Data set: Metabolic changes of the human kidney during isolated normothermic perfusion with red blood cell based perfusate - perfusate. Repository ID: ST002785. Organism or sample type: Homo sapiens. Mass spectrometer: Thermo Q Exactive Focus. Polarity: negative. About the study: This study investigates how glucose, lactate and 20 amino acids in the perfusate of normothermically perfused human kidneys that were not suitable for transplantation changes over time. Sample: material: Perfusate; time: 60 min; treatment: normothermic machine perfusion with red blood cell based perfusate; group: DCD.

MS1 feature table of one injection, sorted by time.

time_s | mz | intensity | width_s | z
470 | 245.114 | 4.2e4 | 44 | -
470 | 112.985 | 3.2e5 | 266 | -
470 | 72.993 | 5.0e4 | 43 | -
471 | 124.066 | 7.6e4 | 53 | -
473 | 249.095 | 2.6e5 | 44 | 1
473 | 181.005 | 3.8e4 | 10 | -
473 | 119.000 | 3.6e4 | 37 | -
473 | 366.163 | 9.4e4 | 37 | -
473 | 186.045 | 9.4e4 | 1 | -
473 | 261.059 | 9.0e4 | 48 | -
473 | 443.109 | 8.7e4 | 18 | -
473 | 125.024 | 7.1e4 | 57 | -
474 | 321.080 | 1.8e5 | 49 | -
474 | 267.072 | 6.7e4 | 32 | -
474 | 356.098 | 4.5e4 | 14 | -
475 | 149.045 | 2.2e5 | 55 | -
475 | 117.019 | 6.8e4 | 39 | -
475 | 102.028 | 3.9e4 | 43 | -
475 | 117.049 | 3.6e4 | 55 | -
476 | 175.025 | 3.9e4 | 25 | -
477 | 270.091 | 7.0e4 | 100 | 1
477 | 344.134 | 1.9e5 | 18 | 1
477 | 181.136 | 4.5e4 | 5 | -
477 | 276.131 | 4.0e4 | 24 | -
477 | 119.069 | 3.8e4 | 22 | -
478 | 131.035 | 2.4e5 | 59 | -
478 | 85.029 | 8.9e4 | 73 | -
478 | 170.046 | 4.4e4 | 18 | -
478 | 125.900 | 4.0e4 | 7 | -
479 | 181.007 | 4.7e4 | 7 | -
481 | 159.939 | 1.4e5 | 117 | -
481 | 216.981 | 1.9e5 | 23 | 1
481 | 181.136 | 5.1e4 | 7 | -
482 | 185.093 | 8.6e4 | 61 | -
482 | 214.047 | 4.6e4 | 118 | -
482 | 119.069 | 3.6e4 | 7 | -
483 | 165.005 | 2.1e5 | 17 | -
483 | 168.024 | 2.1e5 | 12 | -
483 | 247.124 | 5.1e4 | 42 | -
484 | 71.014 | 3.1e5 | 2 | -
484 | 166.013 | 8.5e4 | 14 | -
484 | 182.032 | 2.0e5 | 14 | -
484 | 347.083 | 6.9e4 | 7 | -
484 | 255.072 | 4.2e4 | 31 | -
485 | 335.049 | 1.6e5 | 8 | -
485 | 230.016 | 1.3e5 | 12 | -
485 | 75.009 | 1.5e5 | 14 | -
486 | 71.014 | 3.1e5 | 6 | -
486 | 349.099 | 1.2e5 | 12 | -
486 | 181.006 | 6.7e4 | 8 | -
486 | 169.025 | 4.8e4 | 20 | -
486 | 272.107 | 5.4e4 | 20 | -
486 | 324.072 | 6.4e4 | 8 | -
486 | 125.900 | 5.2e4 | 7 | -
486 | 168.018 | 5.1e4 | 11 | -
486 | 230.147 | 4.4e4 | 10 | -
487 | 147.066 | 1.5e5 | 39 | -
487 | 218.103 | 1.4e5 | 10 | -
487 | 283.078 | 3.4e4 | 55 | -
487 | 75.009 | 1.9e5 | 15 | -
487 | 123.902 | 1.5e5 | 65 | -
487 | 149.097 | 1.4e5 | 17 | -
487 | 119.069 | 3.5e4 | 3 | -
488 | 266.946 | 4.9e4 | 12 | -
488 | 123.027 | 4.2e4 | 23 | -
488 | 147.946 | 3.5e4 | 17 | -
488 | 361.134 | 2.8e5 | 35 | -
489 | 158.910 | 3.5e4 | 30 | -
489 | 118.927 | 3.8e4 | 55 | -
489 | 376.164 | 1.6e5 | 42 | -
489 | 152.996 | 9.4e4 | 10 | -
489 | 156.912 | 6.8e4 | 78 | -
489 | 279.098 | 5.8e4 | 5 | -
489 | 125.900 | 4.0e4 | 4 | -
490 | 323.095 | 9.3e4 | 27 | -
490 | 362.138 | 4.2e4 | 20 | -
490 | 203.053 | 1.4e5 | 41 | -
490 | 338.118 | 6.6e4 | 7 | -
491 | 257.087 | 4.6e4 | 14 | -
491 | 199.969 | 4.8e4 | 13 | -
491 | 125.900 | 4.8e4 | 3 | -
492 | 181.136 | 7.7e4 | 5 | -
492 | 119.069 | 3.6e4 | 6 | -
492 | 171.041 | 7.1e4 | 9 | -
493 | 263.074 | 1.5e5 | 35 | -
493 | 221.049 | 4.4e4 | 30 | -
494 | 181.006 | 7.5e4 | 6 | -
494 | 119.000 | 4.1e4 | 7 | -
494 | 125.900 | 4.0e4 | 5 | -
494 | 160.061 | 9.4e4 | 15 | -
494 | 399.127 | 4.2e4 | 22 | -
495 | 292.115 | 4.3e4 | 7 | -
495 | 363.150 | 1.7e5 | 23 | -
495 | 116.035 | 6.0e4 | 9 | -
495 | 249.061 | 3.7e4 | 7 | -
495 | 229.119 | 1.9e5 | 11 | 1
495 | 207.068 | 1.4e5 | 40 | -
495 | 299.007 | 8.3e4 | 36 | -
495 | 326.109 | 5.6e4 | 10 | -
496 | 71.014 | 2.5e5 | 5 | -
496 | 220.048 | 2.2e5 | 35 | -
496 | 328.124 | 1.9e5 | 8 | 1
496 | 309.101 | 1.3e5 | 7 | -
496 | 315.142 | 6.4e4 | 7 | -
496 | 185.993 | 5.6e4 | 6 | -
496 | 279.060 | 4.7e4 | 5 | -
496 | 191.031 | 3.6e4 | 8 | -
496 | 129.032 | 3.6e4 | 7 | -
497 | 332.095 | 4.2e4 | 6 | -
497 | 242.096 | 2.9e5 | 32 | 1
497 | 227.960 | 2.4e5 | 7 | -
497 | 210.038 | 1.5e5 | 7 | -
497 | 415.121 | 1.1e5 | 7 | -
497 | 286.047 | 3.9e4 | 7 | -
497 | 213.012 | 6.4e4 | 6 | -
497 | 150.017 | 3.4e4 | 8 | -
498 | 206.072 | 4.2e4 | 34 | -
498 | 287.082 | 6.1e4 | 13 | -
498 | 227.129 | 5.6e4 | 14 | -
498 | 549.184 | 4.0e4 | 31 | -
499 | 125.900 | 3.5e4 | 3 | -
499 | 71.013 | 2.2e5 | 2 | -
499 | 138.860 | 5.4e4 | 78 | -
500 | 312.166 | 1.5e5 | 31 | -
500 | 561.201 | 4.6e4 | 13 | -
500 | 125.900 | 4.3e4 | 4 | -
500 | 232.105 | 3.7e4 | 13 | -
500 | 230.996 | 3.6e4 | 8 | -
500 | 228.080 | 3.4e4 | 13 | -
501 | 346.150 | 1.4e5 | 33 | -
501 | 215.103 | 4.2e4 | 8 | -
501 | 281.997 | 3.8e4 | 15 | -
501 | 310.150 | 1.8e5 | 30 | -
501 | 383.134 | 1.3e5 | 6 | 1
501 | 181.138 | 5.6e4 | 3 | -
501 | 356.098 | 3.7e4 | 5 | -
501 | 187.060 | 3.6e4 | 9 | -
501 | 147.045 | 5.0e4 | 18 | -
502 | 127.076 | 1.2e5 | 8 | -
502 | 215.129 | 8.8e4 | 7 | -
502 | 306.993 | 8.8e4 | 37 | -
502 | 181.006 | 6.8e4 | 5 | -
502 | 327.091 | 5.8e4 | 6 | -
502 | 468.157 | 5.2e4 | 25 | -
502 | 267.059 | 4.7e4 | 6 | -
503 | 141.067 | 1.7e5 | 8 | -
503 | 278.092 | 1.2e5 | 30 | -
503 | 472.142 | 3.8e4 | 6 | -
503 | 326.087 | 3.2e5 | 9 | -
503 | 432.136 | 4.7e4 | 18 | -
503 | 365.120 | 2.2e5 | 7 | -
503 | 284.981 | 7.3e4 | 6 | -
503 | 181.136 | 6.7e4 | 8 | -
503 | 375.058 | 6.2e4 | 28 | -
503 | 559.186 | 3.7e4 | 28 | -
504 | 280.092 | 4.7e4 | 33 | -
504 | 125.900 | 3.9e4 | 4 | -
504 | 207.139 | 3.6e4 | 77 | -
504 | 375.168 | 4.1e4 | 37 | -
504 | 71.014 | 1.7e5 | 1 | -
505 | 366.122 | 3.5e4 | 6 | -
505 | 96.986 | 7.0e4 | 94 | -
506 | 476.143 | 4.2e4 | 26 | -
506 | 71.014 | 1.4e5 | 5 | -
507 | 144.066 | 8.4e4 | 23 | -
507 | 125.900 | 4.5e4 | 8 | -
508 | 285.082 | 1.1e5 | 11 | -
508 | 153.992 | 4.3e4 | 255 | -
509 | 284.049 | 1.4e5 | 57 | -
509 | 162.893 | 3.9e4 | 62 | -
509 | 181.008 | 3.9e4 | 9 | -
510 | 411.109 | 8.5e4 | 25 | -
511 | 348.040 | 4.2e4 | 14 | -
511 | 125.900 | 4.5e4 | 16 | -
512 | 287.077 | 4.1e4 | 4 | -
513 | 223.061 | 2.3e5 | 22 | -
513 | 305.100 | 5.5e4 | 15 | -
514 | 71.014 | 7.2e4 | 16 | -
514 | 180.956 | 3.6e4 | 79 | -
514 | 303.085 | 3.5e4 | 15 | -
515 | 187.072 | 1.8e5 | 19 | -
515 | 173.045 | 5.0e4 | 13 | -
515 | 346.993 | 3.8e4 | 10 | -
517 | 212.089 | 1.2e5 | 24 | -
517 | 226.075 | 8.1e4 | 20 | -
517 | 171.077 | 5.4e4 | 30 | -
517 | 417.173 | 5.7e4 | 23 | -
518 | 132.091 | 4.2e4 | 17 | -
519 | 270.034 | 4.5e4 | 10 | -
520 | 131.084 | 3.6e4 | 21 | -
521 | 115.921 | 6.1e4 | 30 | -
521 | 173.056 | 3.8e4 | 28 | -
522 | 119.000 | 3.6e4 | 23 | -
525 | 186.017 | 3.6e4 | 25 | -
526 | 488.159 | 5.6e4 | 19 | -
527 | 138.987 | 3.4e4 | 51 | -
528 | 279.089 | 2.9e5 | 2 | -
528 | 137.035 | 9.4e4 | 116 | -
528 | 98.967 | 7.1e4 | 129 | -
528 | 278.092 | 6.4e4 | 2 | -
